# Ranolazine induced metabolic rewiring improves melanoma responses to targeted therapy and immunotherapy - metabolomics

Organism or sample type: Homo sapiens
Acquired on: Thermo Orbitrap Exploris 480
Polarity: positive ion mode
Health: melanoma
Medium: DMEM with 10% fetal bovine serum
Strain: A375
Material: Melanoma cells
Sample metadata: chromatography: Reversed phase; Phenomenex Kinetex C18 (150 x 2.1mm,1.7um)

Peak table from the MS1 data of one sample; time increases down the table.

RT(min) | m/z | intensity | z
2.46 | 117.066 | 8.0e4 | -
2.46 | 558.288 | 5.3e4 | -
2.47 | 722.555 | 7.4e4 | -
2.47 | 427.267 | 7.0e4 | -
2.48 | 722.506 | 5.9e4 | -
2.49 | 315.174 | 1.0e5 | -
2.49 | 178.109 | 6.7e4 | -
2.49 | 87.092 | 8.2e5 | -
2.49 | 128.118 | 6.5e5 | -
2.49 | 111.092 | 4.5e5 | -
2.49 | 163.098 | 4.4e5 | 1
2.49 | 97.076 | 3.9e5 | -
2.49 | 112.087 | 3.7e5 | -
2.49 | 151.098 | 2.1e5 | -
2.49 | 167.129 | 1.9e5 | -
2.49 | 155.129 | 1.7e5 | -
2.49 | 166.097 | 1.7e5 | -
2.49 | 165.113 | 1.5e5 | -
2.49 | 152.118 | 1.2e5 | -
2.49 | 150.103 | 9.0e4 | -
2.49 | 181.145 | 7.8e4 | -
2.49 | 192.124 | 7.2e4 | -
2.49 | 190.109 | 6.8e4 | -
2.49 | 678.479 | 6.0e4 | -
2.49 | 206.140 | 5.7e4 | -
2.50 | 227.410 | 1.1e5 | -
2.50 | 160.074 | 9.5e4 | -
2.50 | 634.453 | 8.4e4 | -
2.50 | 498.400 | 6.9e4 | -
2.50 | 400.342 | 3.3e5 | 1
2.50 | 590.427 | 9.7e4 | 1
2.50 | 383.204 | 8.0e4 | -
2.50 | 428.269 | 5.1e4 | -
2.51 | 454.374 | 7.0e4 | -
2.51 | 143.959 | 6.0e4 | -
2.51 | 546.400 | 9.2e4 | -
2.51 | 100.059 | 6.6e4 | -
2.52 | 184.986 | 5.7e5 | -
2.52 | 637.494 | 2.4e5 | 1
2.52 | 90.507 | 2.1e5 | -
2.52 | 188.979 | 5.1e4 | -
2.52 | 136.087 | 2.0e5 | -
2.52 | 502.374 | 1.0e5 | 1
2.52 | 659.476 | 1.0e5 | 1
2.52 | 112.520 | 5.9e4 | -
2.52 | 224.012 | 5.5e4 | -
2.52 | 108.056 | 4.9e4 | -
2.52 | 502.317 | 1.8e5 | -
2.52 | 458.348 | 1.7e5 | 1
2.52 | 414.321 | 1.5e5 | 1
2.52 | 426.358 | 9.2e4 | -
2.52 | 463.303 | 8.8e4 | -
2.52 | 485.290 | 8.4e4 | -
2.52 | 507.272 | 7.6e4 | -
2.52 | 419.277 | 7.4e4 | -
2.52 | 564.332 | 7.3e4 | -
2.52 | 370.295 | 7.3e4 | -
2.53 | 166.134 | 7.3e4 | -
2.54 | 99.014 | 8.3e4 | -
2.54 | 140.996 | 6.7e4 | -
2.54 | 81.046 | 8.6e4 | -
2.54 | 415.303 | 5.8e4 | -
2.55 | 410.348 | 1.5e5 | 1
2.55 | 366.321 | 2.0e5 | 1
2.55 | 371.277 | 1.1e5 | -
2.55 | 349.295 | 6.4e4 | -
2.55 | 110.018 | 5.5e4 | -
2.56 | 128.118 | 5.6e5 | -
2.56 | 97.076 | 4.7e5 | -
2.56 | 327.251 | 1.8e5 | 1
2.56 | 322.295 | 1.8e5 | -
2.56 | 155.107 | 4.8e4 | -
2.56 | 463.131 | 1.4e5 | -
2.56 | 305.269 | 1.1e5 | -
2.56 | 480.157 | 1.1e5 | -
2.56 | 559.381 | 9.0e4 | -
2.56 | 545.365 | 6.3e4 | -
2.56 | 558.372 | 5.7e4 | -
2.56 | 197.103 | 6.8e4 | -
2.56 | 199.603 | 6.1e4 | -
2.56 | 222.114 | 4.9e4 | -
2.57 | 330.213 | 5.9e5 | 2
2.57 | 303.253 | 2.0e5 | -
2.57 | 285.242 | 1.7e5 | -
2.57 | 350.726 | 1.7e5 | 2
2.57 | 381.131 | 1.2e5 | 1
2.57 | 241.630 | 9.3e4 | -
2.57 | 188.000 | 5.1e5 | 1
2.57 | 240.630 | 3.5e5 | 2
2.57 | 211.206 | 1.5e5 | -
2.57 | 140.068 | 1.4e5 | -
2.57 | 221.116 | 1.2e5 | -
2.57 | 219.119 | 7.2e4 | -
2.57 | 507.272 | 6.1e4 | -
2.58 | 425.215 | 8.9e5 | 1
2.58 | 299.110 | 6.7e5 | 1
2.58 | 831.571 | 1.1e5 | -
2.58 | 544.863 | 1.0e5 | 1
2.58 | 558.879 | 9.8e4 | -
2.58 | 557.871 | 8.6e4 | -
2.58 | 828.552 | 7.8e4 | 1
2.58 | 856.583 | 6.7e4 | 1
2.58 | 726.505 | 5.7e4 | -
2.58 | 791.578 | 4.9e4 | -
2.58 | 858.599 | 4.9e4 | -
2.58 | 194.115 | 4.9e4 | -
2.58 | 332.331 | 2.1e5 | -
2.58 | 753.524 | 5.6e4 | -
2.59 | 175.131 | 4.9e4 | -
2.59 | 99.014 | 6.6e4 | -
2.59 | 112.520 | 5.7e4 | -
2.60 | 378.321 | 3.6e5 | 1
2.60 | 227.407 | 8.8e4 | -
2.60 | 130.134 | 6.5e4 | -
2.60 | 108.056 | 5.0e4 | -
2.61 | 166.097 | 1.9e5 | -
2.61 | 420.764 | 5.2e4 | -
2.61 | 556.442 | 3.3e5 | -
2.61 | 600.468 | 1.2e5 | 1
2.61 | 423.308 | 1.1e5 | -
2.62 | 101.035 | 2.4e5 | -
2.62 | 101.107 | 1.3e5 | -
2.62 | 125.107 | 1.3e5 | -
2.62 | 129.066 | 1.2e5 | -
2.62 | 72.044 | 1.1e5 | -
2.62 | 76.039 | 1.0e5 | -
2.62 | 68.049 | 6.9e4 | -
2.62 | 149.095 | 6.3e4 | -
2.62 | 171.160 | 4.9e4 | -
2.62 | 128.118 | 9.5e5 | -
2.62 | 126.103 | 6.7e5 | -
2.62 | 111.092 | 6.0e5 | -
2.62 | 97.076 | 5.9e5 | -
2.62 | 123.079 | 5.7e5 | -
2.62 | 163.098 | 5.4e5 | 1
2.62 | 112.087 | 5.0e5 | -
2.62 | 153.113 | 4.0e5 | -
2.62 | 95.061 | 3.3e5 | -
2.62 | 122.071 | 3.3e5 | -
2.62 | 99.092 | 3.0e5 | -
2.62 | 138.103 | 2.7e5 | -
2.62 | 98.071 | 2.5e5 | -
2.62 | 136.087 | 2.5e5 | -
2.62 | 70.065 | 2.3e5 | -
2.62 | 165.113 | 2.0e5 | -
2.62 | 151.098 | 2.0e5 | -
2.62 | 140.118 | 1.9e5 | -
2.62 | 149.082 | 1.8e5 | -
2.62 | 125.071 | 1.7e5 | -
2.62 | 84.081 | 1.6e5 | -
2.62 | 100.063 | 1.5e5 | -
2.62 | 131.082 | 1.5e5 | -
2.62 | 72.081 | 1.4e5 | -
2.62 | 96.068 | 1.4e5 | -
2.62 | 152.118 | 1.4e5 | -
2.62 | 100.039 | 1.3e5 | -
2.62 | 82.053 | 1.2e5 | -
2.62 | 109.076 | 1.2e5 | -
2.62 | 96.056 | 1.1e5 | -
2.62 | 121.064 | 1.1e5 | -
2.62 | 115.050 | 1.1e5 | -
2.62 | 148.087 | 1.0e5 | -
2.62 | 150.103 | 9.8e4 | -
2.62 | 202.135 | 9.4e4 | -
2.62 | 137.082 | 9.3e4 | -
2.62 | 119.086 | 9.2e4 | -
2.62 | 143.082 | 8.6e4 | -
2.62 | 117.066 | 6.8e4 | -
2.62 | 71.060 | 6.7e4 | -
2.62 | 139.098 | 6.2e4 | -
2.62 | 164.118 | 6.0e4 | -
2.62 | 139.123 | 6.0e4 | -
2.63 | 512.416 | 1.0e6 | 1
2.63 | 146.980 | 8.0e5 | -
2.63 | 469.393 | 4.6e5 | 1
2.63 | 90.008 | 1.8e5 | -
2.63 | 517.371 | 1.8e5 | 1
2.63 | 557.446 | 1.2e5 | -
2.63 | 399.740 | 5.8e4 | -
2.63 | 400.266 | 5.0e4 | -
2.63 | 178.134 | 4.9e4 | -
2.63 | 431.756 | 4.9e4 | -
2.63 | 227.409 | 1.5e5 | -
2.63 | 411.740 | 4.9e4 | -
2.63 | 155.993 | 4.8e4 | -
2.64 | 179.093 | 3.3e5 | 1
2.64 | 256.264 | 2.5e5 | 1
2.64 | 161.082 | 1.8e5 | -
2.64 | 176.106 | 1.7e5 | -
2.64 | 202.109 | 1.6e5 | -
2.64 | 169.145 | 1.3e5 | -
2.64 | 160.074 | 1.1e5 | -
2.64 | 283.282 | 1.0e5 | -
2.64 | 254.248 | 7.5e4 | -
2.64 | 165.077 | 5.3e4 | -
2.64 | 195.160 | 5.0e4 | -
2.64 | 338.342 | 9.6e5 | 1
2.64 | 429.319 | 8.9e5 | 1
2.64 | 473.345 | 4.8e5 | 1
2.64 | 385.293 | 4.3e5 | -
